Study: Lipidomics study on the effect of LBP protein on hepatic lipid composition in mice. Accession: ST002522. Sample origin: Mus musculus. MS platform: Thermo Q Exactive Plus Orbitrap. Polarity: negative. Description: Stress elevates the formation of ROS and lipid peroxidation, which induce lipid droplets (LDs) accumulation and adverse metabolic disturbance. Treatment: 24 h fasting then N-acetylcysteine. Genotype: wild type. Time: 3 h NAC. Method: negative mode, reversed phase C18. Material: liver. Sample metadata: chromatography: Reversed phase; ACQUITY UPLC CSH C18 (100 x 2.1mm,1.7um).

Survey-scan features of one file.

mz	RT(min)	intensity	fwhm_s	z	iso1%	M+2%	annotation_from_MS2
1221.7826	8.98	2.3e6	5	1	84	-	C74H109O14-
738.5081	9.00	4.7e8	7	1	47	12
1478.0229	9.00	1.0e7	5	1	90	42	C82H147N2O16P2-
836.5814	9.00	2.5e6	8	1	58	15
806.4971	9.00	1.6e6	8	1	57	-
761.5827	9.05	4.1e6	6	1	42	-
1504.0380	9.05	2.5e6	9	1	84	47
776.5222	9.05	1.7e6	6	-	-	-
852.5763	9.07	2.3e7	9	1	52	-	PC 38:5, C46H82NO8P [M+HCOO]-
841.5802	9.07	2.4e6	6	1	31	-
862.5960	9.07	1.9e6	7	1	66	-	C48H84NO7P [M+HCOO]-
606.5106	9.07	1.4e6	7	-	-	-	C37H68NO5-
764.5237	9.09	3.0e8	7	1	48	13
773.5339	9.09	2.8e7	7	1	47	15	PG 36:2, C42H79O10P [M-H]-
887.5652	9.09	5.0e6	8	1	47	19
1530.0547	9.09	4.7e6	5	1	87	46
832.5113	9.09	1.8e6	7	1	44	-	C44H76NNaO10P-
791.5414	9.11	1.8e6	12	1	34	-
1548.0982	9.11	1.6e6	9	1	71	33
810.5669	9.13	9.0e6	7	1	49	14
797.6045	9.13	1.9e6	7	1	47	-
790.5632	9.16	3.9e6	5	-	-	-
1480.0381	9.16	1.7e6	7	1	81	-
714.5081	9.18	3.4e8	7	1	44	11
746.5135	9.18	5.9e7	7	1	50	13
1430.0234	9.18	6.1e6	5	1	86	42	C78H147N2O16P2-
782.4955	9.18	2.3e6	7	1	46	-	C40H74NNaO10P-
1462.0263	9.18	2.2e6	5	1	84	39
575.5392	9.20	4.8e6	6	1	38	9
899.5659	9.20	1.8e6	6	1	57	17	PI 39:4, C48H85O13P [M-H]-
776.5238	9.24	4.0e7	7	1	48	14
840.5764	9.24	3.4e7	7	1	51	15
568.4952	9.24	1.7e7	6	1	36	7	C34H66NO5-
772.5290	9.26	1.6e7	6	-	-	-	C45H76NO7P [M-H]-
866.5921	9.26	1.3e6	8	1	65	18	PC 39:5, C47H84NO8P [M+HCOO]-
740.5239	9.29	1.2e8	6	1	44	12
808.5118	9.29	1.3e6	8	1	44	-
812.5813	9.33	1.6e7	6	1	52	15	C44H82NO7P [M+HCOO]-
761.5356	9.33	1.3e6	8	-	-	-	PG 35:1, C41H79O10P [M-H]-
748.5285	9.37	4.6e6	8	1	51	13
